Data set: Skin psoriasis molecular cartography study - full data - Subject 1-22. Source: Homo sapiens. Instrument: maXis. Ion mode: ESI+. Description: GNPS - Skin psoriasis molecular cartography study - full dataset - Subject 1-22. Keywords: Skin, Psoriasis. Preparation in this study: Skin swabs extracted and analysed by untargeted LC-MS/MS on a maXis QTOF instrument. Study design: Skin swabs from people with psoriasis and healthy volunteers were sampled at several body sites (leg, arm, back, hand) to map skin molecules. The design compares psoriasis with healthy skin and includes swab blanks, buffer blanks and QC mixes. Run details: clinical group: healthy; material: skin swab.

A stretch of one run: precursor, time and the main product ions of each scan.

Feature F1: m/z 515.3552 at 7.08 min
strong (>30%): 515.353
medium (5-30%): 89.058 95.090 127.113 132.105 153.094 190.123 250.101 263.172 284.266 319.130 324.332 354.090 371.235 402.190 428.272 434.218 467.322 513.231

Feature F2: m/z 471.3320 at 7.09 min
strong (>30%): 471.328
medium (5-30%): 189.111 206.118 285.271 293.284 310.123 322.321 341.233 345.252 375.256 405.005 406.978 411.185 421.365 427.237 435.337 446.240 455.314 469.327
weak (<5%): 176.071 195.096 452.491 469.281

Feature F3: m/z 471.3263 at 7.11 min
strong (>30%): 99.043 131.070 140.070 155.100 211.149 257.234 273.112 275.112 276.115 353.266 356.299 396.296 413.318 415.250 469.347 469.401
medium (5-30%): 309.219 353.175 453.364

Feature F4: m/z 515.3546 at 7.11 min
strong (>30%): 515.355
medium (5-30%): 95.090 99.076 135.081 167.141 180.075 199.148 233.109 236.981 253.108 253.213 261.130 267.118 275.162 282.082 285.183 299.153 313.285 351.209 353.267 357.137 363.177 397.264 443.170 475.289 513.358
weak (<5%): 319.128

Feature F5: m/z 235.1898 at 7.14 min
strong (>30%): 86.095 213.078

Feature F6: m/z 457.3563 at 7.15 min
strong (>30%): 457.350
medium (5-30%): 151.096 165.093 191.181 201.160 211.049 294.242 303.101 313.208 415.241 442.325
weak (<5%): 180.109 253.251 281.265 288.228 321.202 331.227 339.231 359.209 407.281 409.182 439.318 455.354

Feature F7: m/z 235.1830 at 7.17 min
strong (>30%): 86.096 87.098
medium (5-30%): 111.043 194.944 217.192 218.105

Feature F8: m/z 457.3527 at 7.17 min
strong (>30%): 457.353
medium (5-30%): 163.147 168.037 177.120 180.074 191.176 203.177 209.132 211.135 273.198 287.237 295.267 309.154 319.220 321.245 331.263 377.317 409.302 439.347 455.307 455.353
weak (<5%): 197.082 218.204 353.253 385.823 397.338

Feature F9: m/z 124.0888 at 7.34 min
strong (>30%): 124.087
medium (5-30%): 123.091 124.036
weak (<5%): 124.135

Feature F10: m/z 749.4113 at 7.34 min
strong (>30%): 669.514 749.408
medium (5-30%): 131.072 168.112 175.091 175.132 177.108 201.146 209.153 221.134 225.079 233.175 241.227 247.172 273.933 276.149 281.247 300.290 309.284 310.142 311.306 331.164 353.206 354.227 369.338 373.230 449.316 493.338 541.259 547.346 629.479 635.383 685.366 745.451 747.466 747.508

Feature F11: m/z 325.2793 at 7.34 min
strong (>30%): 75.931 259.204 288.126 323.151 323.253

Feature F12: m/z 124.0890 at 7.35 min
strong (>30%): 124.086
medium (5-30%): 115.970

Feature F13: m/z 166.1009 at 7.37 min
strong (>30%): 120.085 124.088 148.083 149.025
medium (5-30%): 143.904

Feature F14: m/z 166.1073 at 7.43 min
strong (>30%): 80.948 124.087 125.084

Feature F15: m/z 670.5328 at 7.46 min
strong (>30%): 89.058 177.116 283.262
medium (5-30%): 97.098 102.067 133.088 155.098 161.115 166.086 175.102 221.138 225.253 267.181 269.290 284.267 311.282 313.312 327.196 333.191 375.207 377.219 378.210 412.287 419.217 421.224 437.246 525.286 657.378 658.947 661.441 667.476

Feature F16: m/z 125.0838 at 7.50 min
strong (>30%): 107.054

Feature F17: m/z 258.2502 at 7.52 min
strong (>30%): 103.071 258.254
medium (5-30%): 97.108 173.153 175.148 192.021 195.170

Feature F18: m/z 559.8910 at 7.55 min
strong (>30%): 89.059 133.088 177.114 221.136 225.261 313.314 421.248 559.892
medium (5-30%): 117.089 134.095 166.096 175.101 189.113 265.164 287.150 327.208 333.188 377.215 392.208 439.248 443.311 457.314 485.355 547.343 548.897 549.413 551.392 557.412

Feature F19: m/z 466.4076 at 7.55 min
strong (>30%): 449.387
medium (5-30%): 105.068 111.116 127.153 133.086 177.109 182.084 221.137 233.999 239.146 240.145 240.175 275.125 279.206 299.184 344.313 355.335 395.272 409.290 446.359 450.393 453.266
weak (<5%): 239.873 312.169 322.235 343.320 446.125 448.348 449.950

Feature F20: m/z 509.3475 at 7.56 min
strong (>30%): 509.342
medium (5-30%): 133.081 179.104 195.124 222.118 251.187 255.270 274.175 283.176 287.200 300.295 320.968 333.250 343.322 363.295 389.321 445.155 449.348 451.346 463.264 493.415 507.359
weak (<5%): 240.145 390.222 407.160 440.299 489.303 494.388

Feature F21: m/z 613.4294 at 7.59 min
strong (>30%): 613.439
medium (5-30%): 134.146 153.059 158.906 178.113 185.111 200.113 219.208 222.117 229.155 240.157 253.200 259.189 260.139 266.216 268.180 269.130 279.212 279.237 289.149 296.164 310.290 317.214 336.124 355.235 364.302 365.816 375.210 425.368 427.356 428.365 438.355 454.352 596.455 597.570 611.438

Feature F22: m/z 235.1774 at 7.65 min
strong (>30%): 235.180
medium (5-30%): 86.097 90.939

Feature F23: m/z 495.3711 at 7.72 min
strong (>30%): 107.051 127.113 175.107 343.136 352.170 378.274 379.258 381.261 382.266 395.295 399.158 413.310 439.310 439.338 442.812 451.356 461.326 476.428 477.347 477.377 493.340
medium (5-30%): 285.180 459.250 478.355

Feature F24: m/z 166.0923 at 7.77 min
strong (>30%): 124.086
medium (5-30%): 97.076 109.073 125.074 149.088 151.010

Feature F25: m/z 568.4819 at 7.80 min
strong (>30%): 177.114 568.484
medium (5-30%): 133.095 134.093 151.088 175.101 214.114 221.140 239.143 240.071 241.165 247.132 267.265 282.273 313.308 327.190 357.239 399.181 410.256 423.304 427.327 463.392 467.387 507.429 509.442 551.409 551.463 552.455 565.515 566.406
weak (<5%): 244.978 406.988 549.687 553.172

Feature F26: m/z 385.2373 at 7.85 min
strong (>30%): 147.114 162.134 173.132 174.138 185.129 199.150 205.197 213.165 367.336
medium (5-30%): 133.100 138.067 145.109 159.114 175.142 187.149 219.140 220.222 229.193 239.123 249.817 253.198 259.243 341.240 360.236 383.252

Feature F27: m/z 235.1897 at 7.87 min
strong (>30%): 86.097 88.105 191.099 207.163
medium (5-30%): 233.123

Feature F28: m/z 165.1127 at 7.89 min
strong (>30%): 124.086 165.111

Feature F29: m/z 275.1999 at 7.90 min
strong (>30%): 215.182
medium (5-30%): 216.181 217.130 217.188 273.137
weak (<5%): 234.140

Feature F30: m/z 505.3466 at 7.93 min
strong (>30%): 505.353
medium (5-30%): 96.007 177.115 213.108 252.272 276.155 283.176 297.311 365.853 455.328 459.299 469.328 471.337 503.229 503.334
weak (<5%): 433.114 447.298 489.421 503.391 503.809

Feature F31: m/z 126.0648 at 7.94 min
strong (>30%): 125.069 125.092 126.067
medium (5-30%): 126.026
weak (<5%): 126.168

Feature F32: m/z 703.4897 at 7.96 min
strong (>30%): 703.499
medium (5-30%): 115.075 312.306 422.260 463.248
weak (<5%): 89.060 97.063 133.089 134.092 144.078 145.102 166.093 175.129 177.114 185.075 221.133 233.180 243.133 247.238 253.240 255.063 259.148 311.295 313.299 325.274 333.196 338.200 341.347 360.039 483.349 527.390 579.987 697.502 697.981 700.543 701.564

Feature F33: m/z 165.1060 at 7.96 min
strong (>30%): 124.088 148.085

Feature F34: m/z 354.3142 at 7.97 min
strong (>30%): 331.305 332.307 354.319
medium (5-30%): 117.077 313.294 314.299 333.306 349.322
weak (<5%): 77.007 95.014 97.046 97.106 99.063 111.061 121.066 131.088 147.089 195.020 229.194 247.179 270.813 295.292 303.274 313.152 314.238 317.328 350.313

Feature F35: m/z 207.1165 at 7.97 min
strong (>30%): 165.113
medium (5-30%): 150.060 163.793 166.097 167.105

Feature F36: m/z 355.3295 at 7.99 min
strong (>30%): 331.306
medium (5-30%): 87.049 89.042 113.077 117.075 127.091 131.090 135.080 141.162 147.083 149.101 235.247 313.289 314.293 332.308 333.299 349.318 350.312 351.316 353.273
weak (<5%): 100.065 129.066 167.124 169.051 191.089 195.151 225.110 229.187 257.228 272.145 295.274 315.292 319.312 332.407 353.227 353.344

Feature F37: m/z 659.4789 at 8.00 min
strong (>30%): 659.472
medium (5-30%): 89.060 131.070 133.087 177.110 180.109 221.143 309.186 333.197 411.171 465.244 631.436 653.436
weak (<5%): 97.105 124.085 166.090 183.206 192.169 283.176 295.192 343.250 391.189 412.357 507.267 535.274 543.384 546.360 564.377

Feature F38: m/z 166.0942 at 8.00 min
strong (>30%): 166.095
medium (5-30%): 85.039 124.090 125.068 148.093 163.050
weak (<5%): 129.001

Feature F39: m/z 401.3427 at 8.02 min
strong (>30%): 401.346
medium (5-30%): 93.071 175.113 199.151 219.213 276.226 296.285 366.321 383.325
weak (<5%): 109.107 123.038 152.096 161.132 175.015 181.087 189.125 194.164 201.131 211.108 219.193 287.264 302.125 326.807 328.115 385.344 399.164

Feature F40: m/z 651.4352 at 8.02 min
strong (>30%): 97.101 111.115 117.093 127.143 133.085 155.108 180.087 189.125 196.124 197.089 232.210 239.154 253.287 311.287 339.283 355.067 365.155 378.230 389.163 393.216 395.180 396.226 397.271 435.290 438.293 477.318 481.347 491.341 492.340 507.374 523.356 535.485 549.300 635.403 649.418 649.458
